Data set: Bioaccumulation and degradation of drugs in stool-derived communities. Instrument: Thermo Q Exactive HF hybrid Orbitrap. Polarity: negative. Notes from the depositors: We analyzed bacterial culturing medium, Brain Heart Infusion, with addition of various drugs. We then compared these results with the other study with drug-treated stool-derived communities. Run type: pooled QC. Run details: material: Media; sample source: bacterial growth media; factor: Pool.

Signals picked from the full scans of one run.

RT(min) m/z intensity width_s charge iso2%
2.29 62.0088 2.1e5 2 - -
2.29 204.0795 1.7e5 2 - -
2.29 72.0080 1.4e5 3 - -
2.29 163.4820 1.4e5 2 - -
2.30 417.2259 8.0e5 2 1 -
2.30 499.9175 7.1e5 2 - -
2.30 397.2456 6.6e5 4 - -
2.30 551.3202 4.1e5 5 1 -
2.30 238.1307 3.9e5 2 - -
2.30 288.0837 3.6e5 3 - -
2.30 405.9271 2.8e5 2 - -
2.30 384.1545 2.4e5 2 - -
2.30 543.1903 2.3e5 2 - -
2.30 538.9286 2.2e5 2 - -
2.30 618.9908 2.2e5 2 - -
2.30 501.9163 1.8e5 2 - -
2.30 310.0021 1.7e5 2 - -
2.30 489.8887 1.5e5 2 - -
2.30 585.8775 1.5e5 2 - -
2.31 431.2302 5.6e5 3 1 -
2.31 242.0781 4.8e5 3 - -
2.31 583.8793 3.8e5 2 - -
2.31 410.1700 3.0e5 4 - -
2.31 342.1783 2.9e5 2 - -
2.31 667.8409 1.9e5 2 - -
2.31 288.8510 1.8e5 4 - -
2.31 257.0680 1.7e5 2 - -
2.31 245.0931 1.4e5 3 - -
2.32 466.8034 3.5e5 3 - -
2.32 337.1518 3.3e5 2 - -
2.32 383.2416 3.1e5 2 - -
2.32 211.0622 2.5e5 2 - -
2.32 716.6906 2.1e5 2 - -
2.32 634.7266 2.1e5 2 - -
2.32 333.1224 2.0e5 2 - -
2.32 300.1351 1.4e5 4 - -
2.32 363.1788 1.1e6 3 - -
2.32 464.8051 1.0e6 3 - -
2.32 291.0988 9.5e5 3 1 -
2.32 548.7669 7.0e5 3 - -
2.32 247.1121 6.0e5 3 1 -
2.32 409.1843 5.4e5 3 - -
2.32 550.7651 4.2e5 2 - -
2.32 632.7286 4.0e5 2 - -
2.32 454.7762 2.2e5 3 - -
2.32 538.7377 2.1e5 2 - -
2.32 153.0316 2.1e5 2 - -
2.32 372.8123 1.9e5 3 - -
2.32 375.0602 1.5e5 2 - -
2.33 261.1244 1.3e6 3 1 -
2.33 299.1380 1.2e6 2 - -
2.33 200.0672 6.3e5 2 - -
2.33 381.9716 6.0e5 2 - -
2.33 425.2044 5.1e5 3 1 -
2.33 170.0565 4.7e5 2 - -
2.33 298.0101 4.4e5 2 - -
2.33 224.1151 4.4e5 2 - -
2.33 549.8945 3.5e5 2 - -
2.33 370.8149 3.4e5 4 - -
2.33 465.9329 3.1e5 2 - -
2.33 211.0820 2.0e5 3 - -
2.33 279.0843 1.8e5 3 - -
2.33 345.0862 1.4e5 5 - -
2.34 197.0662 8.8e5 3 - -
2.34 243.0622 8.7e5 3 1 -
2.34 468.1481 3.2e5 2 1 -
2.34 491.1938 3.1e5 2 1 -
2.34 282.1559 2.3e5 3 - -
2.34 196.9465 2.2e5 5 - -
2.34 176.0923 2.1e5 3 - -
2.34 439.2201 1.9e5 3 - -
2.34 198.0744 1.4e5 2 - -
2.34 456.7744 1.4e5 3 - -
2.34 131.0838 1.3e5 3 - -
2.34 181.0725 1.3e5 2 - -
2.34 318.1575 1.1e6 2 - -
2.34 310.1510 1.0e6 2 - -
2.34 311.1016 8.8e5 3 - -
2.34 332.1651 6.9e5 3 1 -
2.34 429.2177 5.4e5 3 1 -
2.34 364.1629 3.7e5 1 - -
2.34 243.1713 1.6e5 4 - -
2.34 141.0662 1.4e5 2 - -
2.34 312.0950 1.3e5 5 - -
2.35 119.0341 6.1e5 7 - -
2.35 333.1782 3.3e5 2 - -
2.35 287.1726 3.0e5 3 - -
2.35 389.1942 2.7e5 3 - -
2.35 237.0991 2.3e5 2 - -
2.35 546.2898 1.7e5 5 - -
2.35 616.2449 1.4e5 2 - -
2.36 293.1509 7.3e5 4 1 -
2.36 395.0629 1.5e5 3 - -
2.36 560.2764 6.4e5 2 - -
2.36 357.2145 5.5e5 3 1 -
2.36 185.0451 4.6e5 3 - -
2.36 263.1169 3.2e5 2 - -
2.36 455.2878 3.1e5 1 - -
2.36 94.9941 2.2e5 10 - -
2.36 323.1491 1.9e5 2 - -
2.36 228.1372 1.8e5 4 - -
2.36 147.0655 1.6e5 9 - -
2.36 428.2515 1.5e5 3 - -
2.36 134.8644 1.4e5 7 - -
2.36 232.1189 1.3e5 3 - -
2.36 359.9792 1.3e5 4 - -
2.36 259.1300 1.3e5 3 - -
2.36 187.0376 1.3e5 2 - -
2.37 329.1552 8.1e5 4 - -
2.37 336.1697 7.6e5 2 - -
2.37 229.0828 7.3e5 2 - -
2.37 364.1283 5.8e5 5 - -
2.37 210.0881 5.6e5 2 - -
2.37 364.1882 5.0e5 3 1 -
2.37 360.1312 4.5e5 2 - -
2.37 180.8991 3.8e5 2 - -
2.37 162.8384 3.6e5 2 - -
2.37 160.8413 3.3e5 2 - -
2.37 362.1755 3.1e5 2 - -
2.37 210.1245 3.0e5 2 - -
2.37 194.0124 2.9e5 2 - -
2.37 338.1669 2.9e5 2 - -
2.37 231.9919 2.7e5 2 - -
2.37 229.0495 2.7e5 2 - -
2.37 170.8703 2.5e5 2 - -
2.37 231.0985 2.2e5 3 - -
2.37 421.2216 2.1e5 2 - -
2.37 260.0712 2.1e5 3 - -
2.37 366.1798 2.0e5 2 - -
2.37 424.1219 1.8e5 2 - -
2.37 123.0556 1.8e5 2 - -
2.37 218.1031 1.8e5 2 - -
2.37 366.1251 1.7e5 3 - -
2.37 94.9797 1.7e5 3 - -
2.37 528.3409 1.7e5 2 - -
2.37 346.1619 1.7e5 3 - -
2.37 456.1814 1.4e5 2 - -
2.37 183.0405 1.4e5 3 - -
2.37 415.2567 1.4e5 4 - -
2.37 477.2835 1.3e5 2 - -
2.37 362.1361 1.3e5 4 - -
2.37 136.0760 1.3e5 2 - -
2.37 413.2044 1.3e5 2 - -
2.38 527.2474 1.2e6 2 1 -
2.38 256.0593 9.2e5 2 - -
2.38 254.0670 7.7e5 2 1 -
2.38 361.1069 6.4e5 2 1 -
2.38 143.0342 5.9e5 3 - -
2.38 406.1046 5.8e5 2 1 -
2.38 61.9874 5.5e5 3 - -
2.38 348.1599 5.1e5 3 1 -
2.38 267.9861 4.8e5 2 - -
2.38 201.0877 4.7e5 2 - -
2.38 360.0992 4.6e5 2 - -
2.38 448.2301 4.4e5 2 - -
2.38 377.1935 4.3e5 3 - -
2.38 401.2407 4.3e5 2 - -
2.38 356.1383 3.9e5 2 - -
2.38 480.2566 3.8e5 3 - -
2.38 491.1939 3.7e5 2 - -
2.38 284.0711 3.6e5 2 - -
2.38 172.0609 3.6e5 3 - -
2.38 128.0709 3.4e5 4 - -
2.38 275.0887 3.4e5 3 - -
2.38 272.1253 3.2e5 3 - -
2.38 220.0823 3.2e5 2 - -
2.38 242.0516 2.9e5 2 - -
2.38 537.3047 2.8e5 2 1 -
2.38 399.1883 2.8e5 2 - -
2.38 352.1645 2.8e5 2 - -
2.38 258.0562 2.7e5 2 - -
2.38 334.1774 2.6e5 3 - -
2.38 274.0224 2.5e5 3 - -
2.38 389.1822 2.5e5 2 - -
2.38 385.2462 2.3e5 2 - -
2.38 317.0209 2.2e5 2 - -
2.38 136.9090 2.2e5 2 - -
2.38 240.0987 2.2e5 2 - -
2.38 235.0724 2.2e5 2 - -
2.38 454.2675 2.0e5 3 - -
2.38 355.1624 2.0e5 2 - -
2.38 492.2569 1.8e5 2 - -
2.38 211.0721 1.7e5 3 - -
2.38 500.2255 1.6e5 2 - -
2.38 224.0231 1.5e5 2 - -
2.38 140.9853 1.5e5 5 - -
2.38 409.1650 1.5e5 2 - -
2.38 461.2412 1.5e5 3 - -
2.38 289.1406 1.4e5 3 - -
2.38 171.0769 1.4e5 2 - -
2.39 284.1252 1.5e6 3 1 -
2.39 266.0883 7.7e5 2 - -
2.39 545.2833 7.6e5 3 - -
2.39 189.0399 5.9e5 3 - -
2.39 366.0459 4.8e5 2 - -
2.39 350.1722 4.4e5 2 - -
2.39 354.1260 4.3e5 3 - -
2.39 371.2302 3.0e5 3 - -
2.39 501.3047 2.8e5 2 - -
2.39 131.0342 2.7e5 4 - -
